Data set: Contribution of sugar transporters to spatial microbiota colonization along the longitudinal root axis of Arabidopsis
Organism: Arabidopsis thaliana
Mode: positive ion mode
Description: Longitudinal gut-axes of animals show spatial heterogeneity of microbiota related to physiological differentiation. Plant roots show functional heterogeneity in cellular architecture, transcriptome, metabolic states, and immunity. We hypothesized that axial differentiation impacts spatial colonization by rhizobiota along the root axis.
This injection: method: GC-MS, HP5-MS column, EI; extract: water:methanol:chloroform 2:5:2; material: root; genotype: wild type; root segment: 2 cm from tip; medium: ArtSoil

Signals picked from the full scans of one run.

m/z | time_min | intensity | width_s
117.042 | 20.05 | 2.5e3 | 2
133.032 | 20.06 | 2.3e3 | 2
327.043 | 20.07 | 2.3e3 | 3
133.030 | 20.10 | 2.3e3 | 3
133.023 | 20.12 | 2.4e3 | 5
355.088 | 20.16 | 2.2e3 | 10
126.022 | 20.16 | 2.0e3 | 39
78.032 | 20.20 | 5.7e3 | 13
429.111 | 20.22 | 2.5e3 | 12
295.118 | 20.23 | 9.0e3 | 2
369.140 | 20.23 | 6.5e3 | 2
370.143 | 20.23 | 2.7e3 | 2
267.021 | 20.23 | 2.4e3 | 9
355.088 | 20.23 | 3.8e3 | 3
283.065 | 20.23 | 2.5e3 | 21
429.108 | 20.26 | 2.0e3 | 2
133.033 | 20.28 | 2.3e3 | 3
209.041 | 20.31 | 3.2e3 | 15
217.112 | 20.33 | 2.5e3 | 12
399.351 | 20.34 | 2.8e3 | 2
327.048 | 20.36 | 2.6e3 | 2
78.035 | 20.36 | 5.6e3 | 10
78.034 | 20.39 | 4.9e3 | 3
133.051 | 20.39 | 1.8e3 | 2
133.023 | 20.39 | 3.1e3 | 3
127.031 | 20.40 | 3.1e3 | 216
267.022 | 20.40 | 2.0e3 | 6
254.031 | 20.40 | 1.9e3 | 13
217.108 | 20.40 | 2.9e3 | 4
242.109 | 20.40 | 2.2e3 | 1
327.045 | 20.41 | 2.8e3 | 2
78.035 | 20.44 | 5.5e3 | 3
209.039 | 20.45 | 3.2e3 | 2
71.089 | 20.45 | 2.2e3 | 2
70.081 | 20.46 | 2.3e3 | 2
83.089 | 20.46 | 2.0e3 | 2
185.126 | 20.46 | 8.7e3 | 2
129.044 | 20.46 | 3.8e3 | 2
205.114 | 20.46 | 2.7e3 | 2
117.042 | 20.46 | 2.2e3 | 3
169.076 | 20.47 | 1.1e4 | 2
271.132 | 20.47 | 9.2e3 | 2
204.110 | 20.47 | 8.9e3 | 2
243.135 | 20.47 | 8.1e3 | 2
331.173 | 20.47 | 6.3e3 | 2
129.077 | 20.47 | 4.7e3 | 2
133.022 | 20.47 | 4.0e3 | 2
74.051 | 20.47 | 4.0e3 | 3
319.173 | 20.47 | 3.7e3 | 2
103.062 | 20.47 | 3.5e3 | 2
229.118 | 20.47 | 1.8e3 | 1
189.086 | 20.47 | 2.6e3 | 2
155.092 | 20.47 | 1.8e3 | 1
267.022 | 20.49 | 1.8e3 | 4
327.042 | 20.49 | 2.6e3 | 5
327.046 | 20.52 | 3.1e3 | 5
133.052 | 20.54 | 2.1e3 | 4
217.117 | 20.55 | 8.5e3 | 2
191.101 | 20.55 | 3.3e3 | 2
133.022 | 20.55 | 3.2e3 | 4
494.251 | 20.55 | 3.0e3 | 2
169.077 | 20.55 | 2.9e3 | 2
218.120 | 20.55 | 2.4e3 | 2
129.078 | 20.55 | 2.4e3 | 2
271.131 | 20.55 | 2.0e3 | 2
117.043 | 20.60 | 1.2e4 | 2
425.403 | 20.60 | 6.2e3 | 1
129.045 | 20.60 | 5.8e3 | 2
361.187 | 20.60 | 5.0e3 | 2
440.429 | 20.60 | 3.3e3 | 1
405.102 | 20.61 | 2.0e3 | 10
326.986 | 20.62 | 4.1e3 | 2
341.036 | 20.63 | 1.4e4 | 3
503.133 | 20.63 | 1.4e4 | 2
327.047 | 20.63 | 3.4e3 | 2
331.081 | 20.63 | 2.1e3 | 6
249.001 | 20.63 | 2.0e3 | 35
295.118 | 20.63 | 8.6e3 | 2
267.017 | 20.63 | 6.3e3 | 2
415.059 | 20.63 | 5.4e3 | 2
369.141 | 20.63 | 4.5e3 | 2
401.009 | 20.63 | 3.9e3 | 2
325.005 | 20.63 | 3.2e3 | 3
133.022 | 20.63 | 3.2e3 | 3
399.028 | 20.63 | 2.3e3 | 2
265.036 | 20.63 | 3.4e3 | 3
133.025 | 20.66 | 3.1e3 | 1
327.045 | 20.70 | 3.3e3 | 2
204.110 | 20.73 | 5.0e3 | 2
217.114 | 20.74 | 3.7e3 | 5
361.187 | 20.74 | 4.0e3 | 2
193.006 | 20.74 | 1.8e3 | 7
327.044 | 20.75 | 3.2e3 | 3
267.022 | 20.75 | 2.0e3 | 3
133.022 | 20.75 | 2.8e3 | 2
80.050 | 20.75 | 1.8e3 | 68
327.049 | 20.76 | 3.5e3 | 5
217.110 | 20.78 | 2.2e3 | 2
133.028 | 20.79 | 3.4e3 | 6
267.020 | 20.80 | 2.2e3 | 3
78.037 | 20.80 | 5.9e3 | 20
217.112 | 20.83 | 2.6e3 | 3
361.187 | 20.84 | 1.9e3 | 3
331.081 | 20.85 | 2.1e3 | 10
133.022 | 20.86 | 3.3e3 | 4
217.106 | 20.88 | 2.1e3 | 2
325.005 | 20.90 | 1.8e3 | 4
78.039 | 20.91 | 6.3e3 | 5
217.109 | 20.92 | 2.3e3 | 1
204.110 | 20.93 | 2.8e3 | 4
217.116 | 20.96 | 4.6e3 | 1
361.187 | 20.96 | 3.5e3 | 2
361.183 | 20.97 | 3.6e3 | 2
267.023 | 20.97 | 2.0e3 | 2
267.020 | 21.00 | 3.5e3 | 16
342.035 | 21.00 | 2.5e3 | 5
193.006 | 21.00 | 1.8e3 | 3
221.095 | 21.00 | 1.4e4 | 2
295.117 | 21.00 | 7.1e3 | 2
369.140 | 21.00 | 5.8e3 | 2
283.064 | 21.00 | 3.1e3 | 27
193.002 | 21.01 | 2.1e3 | 4
133.028 | 21.02 | 3.8e3 | 8
126.022 | 21.02 | 2.0e3 | 106
204.110 | 21.04 | 2.5e3 | 5
133.050 | 21.07 | 2.1e3 | 2
217.116 | 21.07 | 5.9e3 | 2
361.185 | 21.07 | 5.6e3 | 2
133.028 | 21.07 | 3.8e3 | 4
193.005 | 21.08 | 2.0e3 | 2
267.282 | 21.08 | 2.1e3 | 3
193.008 | 21.11 | 2.0e3 | 4
327.044 | 21.15 | 4.2e3 | 13
193.003 | 21.19 | 2.3e3 | 1
325.005 | 21.21 | 2.0e3 | 22
255.030 | 21.22 | 1.8e3 | 5
193.005 | 21.24 | 2.1e3 | 2
133.026 | 21.25 | 3.8e3 | 13
327.046 | 21.26 | 4.4e3 | 6
328.049 | 21.27 | 1.8e3 | 3
327.050 | 21.30 | 4.2e3 | 1
80.050 | 21.33 | 2.0e3 | 131
193.007 | 21.35 | 2.1e3 | 2
325.006 | 21.35 | 3.3e3 | 22
217.107 | 21.35 | 2.5e3 | 2
283.064 | 21.36 | 6.6e3 | 5
295.119 | 21.36 | 6.0e3 | 2
267.019 | 21.36 | 5.7e3 | 4
342.037 | 21.36 | 4.5e3 | 6
416.059 | 21.36 | 2.0e3 | 3
503.134 | 21.36 | 9.7e3 | 2
504.133 | 21.36 | 5.0e3 | 1
415.060 | 21.36 | 4.2e3 | 3
369.140 | 21.36 | 3.2e3 | 2
343.045 | 21.36 | 3.0e3 | 2
401.008 | 21.36 | 3.0e3 | 2
326.986 | 21.36 | 4.1e3 | 2
401.012 | 21.36 | 2.7e3 | 3
217.110 | 21.39 | 2.7e3 | 2
193.005 | 21.41 | 2.8e3 | 5
343.058 | 21.45 | 1.9e3 | 2
343.047 | 21.47 | 2.0e3 | 2
207.169 | 21.48 | 1.9e3 | 6
133.021 | 21.49 | 4.2e3 | 2
119.004 | 21.50 | 2.0e3 | 14
156.015 | 21.50 | 1.9e3 | 8
207.171 | 21.51 | 1.8e3 | 2
204.110 | 21.51 | 1.4e4 | 2
289.143 | 21.51 | 4.0e3 | 2
133.051 | 21.51 | 2.8e3 | 2
169.077 | 21.51 | 1.9e3 | 2
191.102 | 21.51 | 1.3e4 | 2
433.231 | 21.51 | 7.0e3 | 2
129.078 | 21.51 | 6.1e3 | 2
218.122 | 21.51 | 4.5e3 | 2
305.158 | 21.51 | 4.2e3 | 2
129.043 | 21.51 | 3.2e3 | 2
103.062 | 21.51 | 2.9e3 | 2
319.170 | 21.51 | 2.8e3 | 2
230.129 | 21.51 | 2.7e3 | 2
569.294 | 21.51 | 2.1e3 | 1
343.174 | 21.51 | 2.1e3 | 2
219.117 | 21.51 | 2.0e3 | 2
683.350 | 21.51 | 1.8e3 | 2
318.166 | 21.52 | 5.2e3 | 2
593.296 | 21.52 | 4.3e3 | 2
193.007 | 21.52 | 2.7e3 | 4
328.048 | 21.56 | 1.9e3 | 11
217.107 | 21.57 | 2.4e3 | 2
176.995 | 21.60 | 2.1e3 | 46
327.048 | 21.61 | 5.1e3 | 3
255.032 | 21.63 | 2.2e3 | 12
327.043 | 21.63 | 4.7e3 | 2
343.051 | 21.64 | 2.1e3 | 9
327.050 | 21.65 | 5.4e3 | 2
255.029 | 21.65 | 2.0e3 | 1
328.051 | 21.67 | 2.0e3 | 4
267.021 | 21.67 | 4.1e3 | 17
346.106 | 21.67 | 1.8e3 | 15
329.045 | 21.68 | 1.9e3 | 2
255.031 | 21.68 | 2.1e3 | 6
269.053 | 21.68 | 1.8e3 | 5
431.112 | 21.69 | 2.5e3 | 3
204.110 | 21.69 | 2.1e3 | 8
193.005 | 21.71 | 3.0e3 | 10
217.106 | 21.71 | 2.6e3 | 7
176.995 | 21.71 | 2.1e3 | 6
357.088 | 21.72 | 3.1e3 | 10
329.051 | 21.72 | 2.1e3 | 4
356.089 | 21.73 | 4.2e3 | 8
297.118 | 21.73 | 1.9e3 | 2
369.140 | 21.73 | 6.9e3 | 2
267.021 | 21.73 | 5.2e3 | 16
295.118 | 21.73 | 9.2e3 | 2
296.119 | 21.73 | 3.4e3 | 2
328.047 | 21.74 | 2.1e3 | 4
430.111 | 21.74 | 4.0e3 | 12
225.055 | 21.74 | 2.5e3 | 33
119.007 | 21.75 | 2.0e3 | 2
193.003 | 21.76 | 2.8e3 | 2
343.047 | 21.76 | 2.8e3 | 7
119.004 | 21.76 | 2.3e3 | 10
255.029 | 21.79 | 2.0e3 | 2
176.995 | 21.80 | 2.2e3 | 9
119.007 | 21.81 | 1.8e3 | 2
269.056 | 21.82 | 1.8e3 | 3
361.187 | 21.84 | 1.3e4 | 2
450.233 | 21.84 | 4.2e3 | 2
271.131 | 21.84 | 3.7e3 | 2
217.109 | 21.84 | 1.0e4 | 2
169.077 | 21.84 | 5.2e3 | 2
193.007 | 21.84 | 3.1e3 | 6
309.150 | 21.84 | 1.9e3 | 2
117.041 | 21.84 | 1.9e3 | 2
328.049 | 21.85 | 2.2e3 | 4
346.104 | 21.85 | 1.9e3 | 8
119.007 | 21.86 | 2.1e3 | 3
193.003 | 21.87 | 3.2e3 | 1
403.062 | 21.87 | 2.0e3 | 6
176.993 | 21.88 | 2.4e3 | 2
231.124 | 21.88 | 2.5e3 | 2
269.055 | 21.88 | 2.0e3 | 3
361.187 | 21.88 | 1.2e4 | 2
433.230 | 21.88 | 1.2e4 | 2
230.127 | 21.88 | 8.6e3 | 2
133.021 | 21.88 | 6.1e3 | 2
103.061 | 21.88 | 5.2e3 | 2
189.085 | 21.88 | 5.1e3 | 2
319.171 | 21.88 | 5.0e3 | 2
243.135 | 21.88 | 4.7e3 | 2
129.042 | 21.88 | 4.5e3 | 2
133.051 | 21.88 | 4.2e3 | 2
169.078 | 21.88 | 3.8e3 | 1
293.157 | 21.88 | 3.6e3 | 2
271.129 | 21.88 | 3.0e3 | 3
306.160 | 21.88 | 3.0e3 | 2
143.059 | 21.88 | 2.6e3 | 2
539.282 | 21.88 | 2.4e3 | 2
117.041 | 21.88 | 2.3e3 | 2
593.294 | 21.88 | 2.3e3 | 2
291.141 | 21.88 | 2.1e3 | 2
190.090 | 21.88 | 1.9e3 | 2
129.078 | 21.89 | 8.6e3 | 2
305.157 | 21.89 | 7.5e3 | 2
318.165 | 21.89 | 5.4e3 | 2
523.283 | 21.89 | 3.8e3 | 2
271.132 | 21.89 | 3.6e3 | 1
169.075 | 21.89 | 3.5e3 | 2
343.174 | 21.89 | 3.2e3 | 2
293.154 | 21.89 | 3.1e3 | 2
539.275 | 21.89 | 2.8e3 | 1
331.169 | 21.89 | 2.0e3 | 1
345.163 | 21.89 | 1.9e3 | 1
150.061 | 21.89 | 1.9e3 | 17
195.063 | 21.89 | 1.8e3 | 3
255.032 | 21.89 | 2.2e3 | 1
193.007 | 21.90 | 3.1e3 | 1
343.049 | 21.90 | 2.5e3 | 2
328.045 | 21.90 | 2.1e3 | 2
329.050 | 21.90 | 2.2e3 | 17
162.978 | 21.92 | 1.9e3 | 44
156.016 | 21.93 | 2.3e3 | 3
356.090 | 21.93 | 2.1e3 | 6
328.051 | 21.93 | 2.1e3 | 4
193.005 | 21.96 | 3.4e3 | 3
329.047 | 21.97 | 2.0e3 | 2
327.044 | 21.97 | 6.5e3 | 22
217.103 | 21.98 | 2.7e3 | 4
403.061 | 21.98 | 1.8e3 | 2
193.005 | 21.99 | 3.1e3 | 3
269.053 | 21.99 | 1.9e3 | 3
267.022 | 21.99 | 3.9e3 | 1
354.186 | 22.03 | 1.0e4 | 2
217.109 | 22.04 | 8.2e3 | 2
147.181 | 22.04 | 4.0e3 | 110
193.006 | 22.04 | 3.6e3 | 12
343.047 | 22.04 | 3.4e3 | 2
225.055 | 22.04 | 3.2e3 | 21
450.233 | 22.04 | 3.0e3 | 2
255.031 | 22.04 | 2.5e3 | 8
133.025 | 22.04 | 6.4e3 | 7
267.019 | 22.04 | 6.3e3 | 4
415.059 | 22.04 | 4.3e3 | 5
369.141 | 22.04 | 3.5e3 | 2
401.010 | 22.04 | 3.4e3 | 2
403.056 | 22.04 | 2.3e3 | 2
503.134 | 22.04 | 8.3e3 | 2
342.037 | 22.04 | 5.5e3 | 99
295.118 | 22.04 | 4.9e3 | 2
399.028 | 22.04 | 1.8e3 | 5
283.064 | 22.05 | 7.5e3 | 204
176.996 | 22.05 | 2.7e3 | 23
218.117 | 22.06 | 2.2e3 | 3
269.052 | 22.06 | 1.9e3 | 3
329.048 | 22.06 | 2.3e3 | 2
169.077 | 22.07 | 5.0e3 | 2
191.100 | 22.07 | 3.7e3 | 4
129.044 | 22.07 | 2.7e3 | 4
319.172 | 22.07 | 2.6e3 | 2
103.062 | 22.07 | 2.3e3 | 4
331.170 | 22.07 | 2.0e3 | 1
189.080 | 22.07 | 1.9e3 | 2
217.115 | 22.07 | 1.1e4 | 2
271.131 | 22.07 | 4.1e3 | 2
129.077 | 22.07 | 3.5e3 | 3
133.025 | 22.07 | 6.2e3 | 29
243.135 | 22.07 | 3.7e3 | 2
117.039 | 22.07 | 2.0e3 | 3
328.048 | 22.10 | 2.5e3 | 4
255.032 | 22.12 | 2.7e3 | 9
269.054 | 22.13 | 1.9e3 | 3
162.978 | 22.14 | 2.1e3 | 11
269.058 | 22.17 | 2.1e3 | 2
328.048 | 22.19 | 2.3e3 | 3
218.124 | 22.20 | 2.3e3 | 2
343.054 | 22.21 | 2.7e3 | 5
191.102 | 22.21 | 1.9e3 | 5
403.063 | 22.21 | 2.1e3 | 16
269.058 | 22.22 | 2.0e3 | 3
329.053 | 22.23 | 2.3e3 | 1
195.062 | 22.24 | 2.0e3 | 4
255.032 | 22.25 | 2.7e3 | 7
193.005 | 22.27 | 4.0e3 | 7
162.980 | 22.28 | 2.2e3 | 17
217.104 | 22.28 | 2.4e3 | 2
269.055 | 22.28 | 2.2e3 | 2
328.047 | 22.30 | 2.5e3 | 4
343.050 | 22.31 | 2.9e3 | 7
217.105 | 22.31 | 2.5e3 | 12
236.100 | 22.31 | 1.9e3 | 6
544.460 | 22.32 | 3.3e3 | 5
71.089 | 22.32 | 2.1e3 | 6
219.096 | 22.33 | 2.8e3 | 3
179.098 | 22.33 | 2.3e3 | 5
403.066 | 22.33 | 2.1e3 | 9
328.046 | 22.34 | 2.4e3 | 1
119.005 | 22.35 | 2.8e3 | 52
328.052 | 22.36 | 2.6e3 | 3
126.021 | 22.37 | 2.0e3 | 47
156.015 | 22.37 | 2.6e3 | 42
343.054 | 22.38 | 2.8e3 | 9
255.030 | 22.38 | 2.9e3 | 5
328.052 | 22.39 | 2.3e3 | 2
156.015 | 22.43 | 2.7e3 | 11
327.045 | 22.44 | 7.7e3 | 34
343.054 | 22.44 | 2.8e3 | 9
295.121 | 22.44 | 4.2e3 | 2
221.096 | 22.45 | 1.0e4 | 2
295.118 | 22.45 | 5.4e3 | 2
369.142 | 22.45 | 4.6e3 | 2
296.120 | 22.45 | 2.1e3 | 2
207.170 | 22.45 | 2.9e3 | 60
329.051 | 22.46 | 2.7e3 | 21
269.055 | 22.46 | 2.1e3 | 12
332.083 | 22.47 | 1.8e3 | 7
503.135 | 22.48 | 1.8e3 | 26
193.007 | 22.49 | 3.8e3 | 15
217.108 | 22.49 | 2.5e3 | 4
403.058 | 22.50 | 2.2e3 | 2
204.110 | 22.51 | 2.1e3 | 5
217.112 | 22.52 | 3.7e3 | 2
228.118 | 22.52 | 3.4e3 | 2
129.071 | 22.52 | 2.8e3 | 2
202.113 | 22.52 | 2.1e3 | 2
361.186 | 22.52 | 2.7e3 | 2
406.105 | 22.54 | 2.2e3 | 23
133.066 | 22.54 | 4.6e3 | 1
134.076 | 22.55 | 1.9e3 | 2
119.092 | 22.55 | 3.4e3 | 2
162.979 | 22.55 | 2.2e3 | 8
133.022 | 22.55 | 5.6e3 | 3
195.064 | 22.56 | 1.9e3 | 4
343.052 | 22.57 | 2.9e3 | 4
255.032 | 22.59 | 3.0e3 | 10
195.059 | 22.59 | 1.8e3 | 1
133.025 | 22.61 | 5.9e3 | 6
268.036 | 22.61 | 1.8e3 | 6
361.187 | 22.62 | 3.0e3 | 2
328.051 | 22.62 | 2.6e3 | 7
217.105 | 22.62 | 4.4e3 | 4
